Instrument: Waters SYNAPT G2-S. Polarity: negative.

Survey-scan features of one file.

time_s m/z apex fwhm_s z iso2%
418 283.060 1.8e3 9 1 -
418 193.035 1.3e3 5 - -
418 269.082 8.5e2 6 - -
418 263.128 8.1e2 9 - -
418 369.153 8.0e2 8 - -
418 251.095 7.9e2 11 - -
418 417.213 6.2e2 7 - -
418 268.037 4.7e2 13 - -
418 182.999 4.5e2 10 - -
418 228.010 4.1e2 11 - -
418 388.177 3.6e2 5 - -
418 421.099 3.1e2 9 - -
419 288.000 2.3e3 9 - -
419 547.234 1.2e3 12 - -
419 407.169 9.3e2 8 - -
419 367.174 8.1e2 17 1 -
419 297.169 6.6e2 5 - -
419 349.199 6.4e2 7 - -
419 666.312 5.7e2 11 1 -
419 284.062 4.6e2 9 - -
419 351.216 4.4e2 5 - -
419 284.030 4.4e2 11 - -
420 401.216 3.0e3 5 - -
420 513.067 2.2e3 56 - -
420 408.182 1.6e3 6 - -
420 254.996 1.5e3 10 1 -
420 349.037 1.2e3 9 1 -
420 264.123 1.0e3 7 - -
420 380.177 8.9e2 7 - -
420 507.286 8.8e2 6 - -
420 397.058 7.1e2 6 - -
420 268.119 7.1e2 3 - -
420 348.185 5.9e2 6 - -
420 367.010 5.8e2 7 - -
420 391.010 5.6e2 4 - -
420 323.153 5.1e2 7 - -
420 175.040 4.8e2 11 - -
420 370.167 4.4e2 7 - -
420 383.169 4.4e2 9 - -
420 527.026 4.3e2 31 - -
420 347.186 4.3e2 7 - -
420 430.200 3.1e2 6 - -
421 411.162 4.5e3 7 - -
421 541.025 9.2e2 53 - -
421 350.168 7.2e2 19 - -
421 279.158 7.1e2 3 - -
421 163.041 4.8e2 6 - -
421 249.113 4.1e2 15 - -
422 301.165 1.4e3 4 - -
422 285.170 1.3e3 4 - -
422 429.152 9.5e2 7 - -
422 353.195 7.9e2 6 - -
422 395.168 7.9e2 7 - -
422 314.105 7.6e2 9 - -
422 323.149 5.5e2 13 - -
422 348.180 4.2e2 20 - -
422 379.045 3.1e2 8 - -
423 328.121 3.6e3 10 1 -
423 178.124 1.6e3 6 - -
423 393.026 1.0e3 9 - -
423 291.073 9.1e2 3 - -
423 314.052 8.4e2 11 1 -
423 178.983 6.1e2 3 - -
423 653.256 5.6e2 4 - -
423 222.114 3.8e2 9 - -
423 270.116 3.2e2 7 - -
424 238.144 4.7e3 5 - -
424 252.042 2.3e3 7 - -
424 256.155 1.8e3 5 - -
424 262.108 1.7e3 6 - -
424 208.074 1.7e3 3 - -
424 187.133 5.2e2 5 - -
424 293.105 5.0e2 9 - -
424 312.125 4.4e2 6 - -
424 195.069 4.0e2 14 - -
424 251.035 3.8e2 12 - -
425 349.164 3.2e3 19 - -
425 362.979 6.4e2 10 - -
425 283.024 4.7e2 15 - -
425 223.040 4.7e2 7 - -
425 588.207 4.0e2 30 - -
425 261.114 3.7e2 7 - -
426 308.125 1.1e3 3 - -
426 195.046 6.0e2 11 - -
426 297.076 4.0e2 9 - -
426 282.051 3.2e2 6 - -
427 407.005 2.9e3 11 1 -
427 377.032 1.6e3 7 1 -
427 252.124 5.9e2 6 - -
427 327.051 5.7e2 9 - -
427 322.114 5.0e2 9 - -
427 309.205 4.1e2 6 - -
429 285.039 4.4e3 11 1 -
429 295.154 4.1e3 5 1 -
429 207.069 3.3e3 12 - -
429 250.144 2.7e3 12 1 -
429 496.270 1.5e3 8 1 -
429 268.156 1.4e3 6 - -
429 384.158 1.1e3 6 - -
429 165.129 8.7e2 6 - -
429 116.035 7.3e2 8 - -
429 302.141 5.3e2 25 - -
429 478.208 3.6e2 6 - -
430 264.124 4.0e3 4 - -
430 195.139 3.3e3 5 1 -
430 309.133 2.3e3 12 1 -
430 353.122 2.1e3 10 1 -
430 411.199 1.5e3 5 - -
430 329.232 1.5e3 6 - -
430 364.182 1.2e3 20 1 -
430 383.023 1.2e3 8 - -
430 514.070 6.9e2 58 - -
430 400.992 4.9e2 8 - -
430 337.164 4.8e2 6 - -
430 345.134 3.7e2 8 - -
430 267.030 3.4e2 15 - -
430 346.151 3.1e2 11 - -
431 344.152 3.8e3 11 - -
431 253.144 3.6e3 8 1 -
431 226.146 2.6e3 4 - -
431 284.031 2.2e3 10 - -
431 533.228 1.9e3 8 1 -
431 315.179 1.6e3 3 - -
431 193.090 1.0e3 11 - -
431 471.185 6.7e2 7 - -
431 316.121 6.7e2 9 - -
431 376.995 6.5e2 9 - -
431 307.191 5.6e2 8 - -
432 380.972 5.3e3 8 1 12
432 238.144 5.0e3 4 - -
432 425.179 2.0e3 7 1 -
432 470.181 1.3e3 9 - -
432 411.975 1.2e3 29 - -
432 301.017 1.1e3 8 1 -
432 263.128 1.0e3 9 - -
432 223.133 8.3e2 4 - -
432 555.210 3.1e2 6 - -
433 393.153 9.0e2 7 - -
433 345.190 8.8e2 5 - -
433 547.011 5.6e2 31 - -
433 413.033 5.2e2 6 - -
433 439.157 5.0e2 4 - -
433 481.171 4.1e2 13 - -
433 319.153 3.5e2 8 - -
433 304.067 3.2e2 8 - -
434 333.190 2.5e3 4 - -
434 292.154 5.2e2 8 - -
434 296.187 5.0e2 8 - -
434 415.231 3.8e2 7 - -
434 180.912 3.3e2 43 - -
435 342.136 2.5e3 16 - -
435 228.160 2.1e3 5 1 -
435 290.142 1.7e3 9 1 -
435 197.154 5.4e2 5 - -
435 391.173 3.7e2 9 - -
435 348.185 3.2e2 7 - -
436 240.160 3.0e3 4 1 -
436 349.038 1.8e3 8 1 -
436 369.189 6.6e2 13 - -
436 387.142 4.9e2 8 - -
437 283.060 2.2e3 4 - -
437 392.989 6.5e2 11 - -
437 200.995 4.6e2 14 - -
437 267.159 4.0e2 6 - -
438 413.178 5.4e3 5 - -
438 363.179 4.4e3 20 - -
438 252.160 3.4e3 5 - -
438 329.105 2.1e3 9 1 -
438 243.160 2.1e3 7 - -
438 309.100 1.6e3 12 1 -
438 365.194 1.4e3 5 - -
438 253.107 1.3e3 6 - -
438 313.110 9.6e2 11 - -
438 353.104 7.1e2 8 - -
438 270.049 6.4e2 15 - -
438 279.160 6.2e2 9 - -
438 130.966 5.0e2 13 - -
438 624.315 4.7e2 7 - -
438 381.026 3.9e2 6 - -
438 351.016 3.2e2 23 - -
438 542.028 3.2e2 21 - -
438 515.072 3.1e2 19 - -
439 407.277 5.3e3 5 - -
439 313.060 5.3e2 17 - -
439 311.185 4.9e2 7 - -
439 367.211 3.8e2 14 - -
439 249.021 3.2e2 4 - -
441 183.102 1.6e3 9 1 -
441 358.131 1.4e3 8 - -
441 268.155 1.1e3 6 - -
441 270.052 8.9e2 12 - -
441 325.201 8.8e2 5 - -
441 561.249 4.2e2 6 - -
442 413.215 2.2e3 5 - -
442 403.187 5.7e2 10 - -
443 264.123 2.9e3 4 - -
443 359.061 2.6e3 9 1 16
443 353.194 1.2e3 3 - -
443 275.095 1.1e3 17 - -
443 183.137 6.3e2 6 - -
